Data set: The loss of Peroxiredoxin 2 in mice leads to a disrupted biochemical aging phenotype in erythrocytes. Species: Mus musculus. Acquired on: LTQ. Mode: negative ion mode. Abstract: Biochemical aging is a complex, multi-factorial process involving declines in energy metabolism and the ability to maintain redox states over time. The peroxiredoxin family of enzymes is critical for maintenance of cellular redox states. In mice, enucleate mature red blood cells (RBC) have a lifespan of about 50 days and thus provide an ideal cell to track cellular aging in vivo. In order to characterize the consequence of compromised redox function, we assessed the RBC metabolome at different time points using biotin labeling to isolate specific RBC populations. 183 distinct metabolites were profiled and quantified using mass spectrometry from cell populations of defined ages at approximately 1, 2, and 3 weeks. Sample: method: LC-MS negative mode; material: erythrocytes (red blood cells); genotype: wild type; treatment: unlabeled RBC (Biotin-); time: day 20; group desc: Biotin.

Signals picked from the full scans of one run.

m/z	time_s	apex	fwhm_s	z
364.9	33	1.5e4	3	1
530.8	33	2.5e4	2	1
265.0	33	2.3e5	3	1
132.1	33	4.6e4	3	-
339.0	33	1.7e4	3	1
185.0	34	1.0e5	3	-
191.1	34	2.6e4	2	1
450.8	34	1.7e4	3	-
167.1	34	1.7e4	2	-
275.0	34	1.5e4	3	1
283.0	36	1.8e4	2	-
362.8	36	1.8e4	2	-
259.0	36	2.2e5	3	1
356.9	36	1.0e5	3	1
171.1	36	4.4e4	3	-
289.1	36	2.1e4	3	1
269.0	36	1.7e4	3	1
195.0	36	3.1e5	3	-
292.9	36	1.4e5	3	-
454.7	36	8.8e4	3	1
143.0	36	7.5e4	4	-
488.5	36	6.5e4	2	-
552.6	36	4.7e4	2	1
586.5	36	2.9e4	2	1
650.5	36	2.4e4	2	1
366.8	36	1.8e4	2	-
169.0	36	1.8e4	4	-
117.1	36	1.7e4	3	-
229.1	36	1.5e4	3	-
103.2	36	1.4e4	3	-
390.6	37	1.2e5	2	-
130.1	37	1.9e4	3	-
506.0	37	2.4e4	2	1
603.6	37	1.6e4	2	1
146.1	38	5.0e4	3	-
132.2	38	4.1e4	3	-
708.8	38	4.0e4	2	-
207.0	38	3.0e4	2	-
244.0	38	2.0e4	3	1
230.0	38	1.9e4	2	-
133.0	39	2.4e5	2	-
611.1	39	9.0e4	3	1
135.0	39	8.5e4	5	-
294.8	39	2.7e4	2	1
197.1	39	1.8e4	2	-
99.2	39	1.9e5	3	1
193.8	39	7.2e4	2	-
462.4	39	5.3e4	2	1
464.4	39	4.1e4	3	1
181.9	39	3.3e4	2	-
141.0	39	3.2e4	2	-
302.9	39	3.0e4	3	-
513.3	39	2.8e4	3	-
159.0	39	2.5e4	5	-
516.6	39	2.4e4	3	-
459.5	39	2.0e4	3	-
168.0	39	1.7e4	2	-
511.6	39	1.6e4	7	-
195.8	39	9.3e4	2	-
515.2	39	5.9e4	3	-
197.8	39	5.3e4	2	-
461.6	39	4.5e4	2	-
517.4	39	4.2e4	2	-
460.5	39	4.0e4	3	-
356.4	39	1.9e4	4	-
565.1	39	1.9e4	3	-
200.9	40	3.0e4	2	-
198.9	40	2.5e4	2	-
119.0	40	1.5e5	1	-
121.1	40	5.8e4	2	-
202.9	40	5.1e4	2	-
396.5	40	3.4e4	2	-
177.0	40	3.3e4	2	-
214.9	40	2.9e4	1	-
398.6	40	2.4e4	3	-
109.1	40	2.3e4	2	-
193.0	40	2.2e4	3	-
528.0	40	1.8e4	5	-
127.1	40	1.7e4	3	-
326.6	40	1.4e4	2	-
125.1	41	5.2e4	2	1
250.8	41	5.2e4	2	-
434.5	41	4.6e4	3	1
328.1	41	4.1e4	3	-
440.6	41	3.5e4	3	-
137.1	41	3.5e4	2	-
424.7	41	2.8e4	2	-
471.7	41	2.6e4	4	-
252.5	41	2.6e4	1	-
384.6	41	2.5e4	3	-
498.7	41	2.5e4	3	-
340.7	41	2.5e4	2	-
220.9	41	2.4e4	2	-
445.8	41	2.4e4	2	-
636.2	41	2.4e4	2	-
426.8	41	2.3e4	2	-
234.8	41	2.3e4	1	-
423.8	41	2.2e4	2	-
418.5	41	2.1e4	2	-
614.3	41	2.1e4	2	-
